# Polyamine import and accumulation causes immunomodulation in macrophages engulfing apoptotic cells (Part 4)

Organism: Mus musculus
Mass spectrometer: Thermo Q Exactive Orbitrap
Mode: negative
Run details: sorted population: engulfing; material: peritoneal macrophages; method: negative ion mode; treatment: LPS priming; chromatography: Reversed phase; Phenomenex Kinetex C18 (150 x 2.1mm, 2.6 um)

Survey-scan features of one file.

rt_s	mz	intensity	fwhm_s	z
36	142.974	1.6e5	4	-
36	684.830	1.5e5	2	-
36	140.045	1.3e5	5	-
36	392.904	1.2e5	2	-
36	820.754	1.1e5	2	-
36	244.022	9.4e4	3	-
36	149.011	9.2e4	3	-
36	141.029	9.1e4	5	-
36	842.735	8.5e4	3	-
36	448.973	8.2e4	6	-
36	326.988	7.1e4	3	-
36	356.999	6.9e4	4	-
36	364.944	6.0e4	2	-
36	159.964	5.0e4	4	-
37	165.039	1.2e5	2	-
37	161.011	1.1e5	3	-
37	138.030	1.1e5	5	-
37	152.045	1.0e5	4	-
37	88.987	9.3e4	3	-
37	172.027	9.3e4	4	-
37	171.040	9.2e4	4	-
37	112.003	8.7e4	3	-
37	127.013	8.5e4	4	-
37	131.034	8.2e4	3	-
37	197.894	8.0e4	3	-
37	414.886	8.0e4	2	-
37	165.006	6.9e4	2	-
37	150.030	6.5e4	4	-
37	760.890	6.4e4	3	-
37	154.061	6.0e4	4	-
37	126.029	5.8e4	4	-
37	161.045	4.8e4	4	-
37	91.989	4.6e4	4	-
37	73.231	3.3e4	2	-
37	74.939	1.2e5	1	-
38	164.838	1.7e5	1	-
38	131.045	1.2e5	3	-
38	145.061	1.6e5	3	-
38	222.915	1.4e5	1	-
39	247.022	1.7e5	1	-
39	119.946	1.5e5	1	-
39	284.907	1.5e5	1	-
39	78.917	1.2e5	2	-
39	125.023	1.8e5	2	-
39	170.943	1.8e5	2	-
39	297.036	1.7e5	1	-
39	403.083	1.7e5	3	-
39	504.940	1.2e5	1	-
39	363.985	9.9e4	3	-
39	118.050	9.8e4	1	-
39	134.035	8.6e4	2	-
39	124.006	1.2e5	2	-
39	226.056	1.2e5	1	-
39	136.050	1.2e5	2	-
39	83.012	1.0e5	1	-
39	254.926	9.2e4	3	-
39	404.970	8.3e4	2	-
39	201.037	7.1e4	4	-
39	139.000	6.8e4	3	-
39	171.026	6.8e4	3	-
39	186.938	6.7e4	2	-
39	364.913	5.9e4	2	-
40	308.952	9.7e4	3	-
40	205.052	7.8e4	2	-
40	364.940	7.8e4	2	-
40	332.995	6.7e4	3	-
40	154.061	1.1e5	3	-
40	402.937	7.1e4	2	-
40	372.927	6.7e4	2	-
40	304.940	5.6e4	3	-
40	336.929	5.5e4	4	-
40	652.930	5.4e4	5	-
40	374.942	5.4e4	2	-
40	512.888	4.3e4	2	-
40	306.955	1.7e5	2	-
40	84.950	1.3e5	2	-
40	115.919	1.1e5	3	-
40	130.943	1.1e5	3	-
40	76.957	1.0e5	2	-
40	212.090	8.8e4	1	-
40	570.930	8.2e4	3	-
40	418.949	8.0e4	3	-
40	320.934	7.9e4	2	-
40	292.940	7.4e4	2	-
40	349.969	6.8e4	3	-
40	429.014	5.6e4	4	-
40	73.015	4.3e4	3	-
41	364.961	1.8e5	4	-
41	156.964	1.7e5	3	-
41	498.956	1.7e5	3	-
41	388.958	1.5e5	2	-
41	350.945	1.5e5	3	-
41	594.975	1.5e5	3	-
41	402.974	1.4e5	3	-
41	432.966	1.4e5	3	-
41	336.947	1.2e5	3	-
41	608.990	1.2e5	2	-
41	580.959	1.1e5	2	-
41	536.933	9.4e4	3	-
41	378.955	9.0e4	2	-
41	676.977	8.9e4	2	-
41	241.082	8.9e4	2	-
41	454.930	8.2e4	2	-
41	618.937	8.1e4	2	-
41	550.949	8.1e4	2	-
41	446.963	8.0e4	3	-
41	700.940	7.9e4	2	-
41	432.948	7.8e4	4	-
41	470.961	7.1e4	2	-
41	484.977	7.0e4	2	-
41	514.968	6.9e4	2	-
41	528.966	6.8e4	2	-
41	460.958	6.6e4	2	-
41	100.932	6.5e4	2	-
41	522.917	6.5e4	1	-
41	446.943	6.3e4	2	-
41	528.985	6.1e4	3	-
41	142.948	6.1e4	2	-
41	690.994	6.0e4	2	-
41	662.962	5.4e4	2	-
41	514.951	5.4e4	2	-
41	686.923	5.3e4	1	-
41	511.017	5.3e4	3	-
41	484.940	5.1e4	2	-
41	604.920	4.4e4	2	-
41	104.034	3.2e4	3	-
41	82.002	6.7e4	14	-
41	332.003	5.3e4	8	-
41	632.952	5.3e4	3	-
41	221.121	5.1e4	5	-
41	158.988	3.3e4	13	-
42	152.977	1.7e5	8	-
42	113.992	1.3e5	13	-
42	185.017	1.2e5	10	-
42	277.995	1.1e5	14	-
42	360.989	1.0e5	7	-
42	128.979	9.1e4	7	-
42	238.993	8.1e4	9	-
42	157.011	7.8e4	5	-
42	428.976	7.3e4	7	-
42	442.991	6.2e4	7	-
42	171.001	6.0e4	10	-
42	553.011	5.7e4	3	-
42	591.024	5.6e4	5	-
42	182.988	5.4e4	6	-
42	209.999	5.2e4	6	-
42	696.988	5.1e4	3	-
42	292.002	3.9e4	8	-
42	114.979	3.8e4	6	-
42	83.012	3.4e4	2	-
42	161.099	3.0e4	3	-
42	85.984	2.9e4	4	-
42	724.984	1.7e5	12	-
42	656.996	1.5e5	9	-
42	739.000	9.9e4	11	-
42	278.986	7.8e4	6	-
42	666.943	7.2e4	4	-
42	888.990	7.1e4	11	-
42	204.970	6.2e4	4	-
42	109.984	5.9e4	17	-
42	450.979	5.8e4	5	-
42	196.983	5.6e4	6	-
42	614.986	5.2e4	4	-
42	764.976	4.7e4	7	-
42	830.948	4.6e4	5	-
42	683.981	4.4e4	10	-
42	668.956	4.4e4	5	-
42	816.931	3.9e4	7	-
42	698.947	3.6e4	4	-
42	218.949	7.9e4	6	-
42	264.971	3.6e4	6	-
43	100.984	8.3e4	6	-
43	94.979	8.0e4	8	-
43	682.972	5.9e4	5	-
43	115.000	3.1e4	3	-
43	164.977	2.6e4	3	-
43	464.959	1.7e5	8	-
43	480.990	1.3e5	8	-
43	346.974	8.9e4	7	-
43	300.952	7.7e4	5	-
43	577.009	7.7e4	7	-
43	368.976	7.0e4	4	-
43	518.967	6.6e4	5	-
43	532.982	6.2e4	4	-
43	508.964	5.4e4	5	-
43	354.961	5.1e4	4	-
43	286.973	5.1e4	4	-
43	494.948	4.9e4	7	-
43	613.960	4.8e4	8	-
43	414.006	4.7e4	8	-
43	590.966	4.6e4	8	-
43	680.958	4.5e4	3	-
43	734.929	4.4e4	9	-
43	510.979	4.3e4	4	-
43	565.949	4.2e4	5	-
43	224.978	3.9e4	9	-
43	562.936	3.8e4	8	-
43	762.961	3.8e4	2	-
43	579.966	3.7e4	6	-
43	640.945	3.6e4	7	-
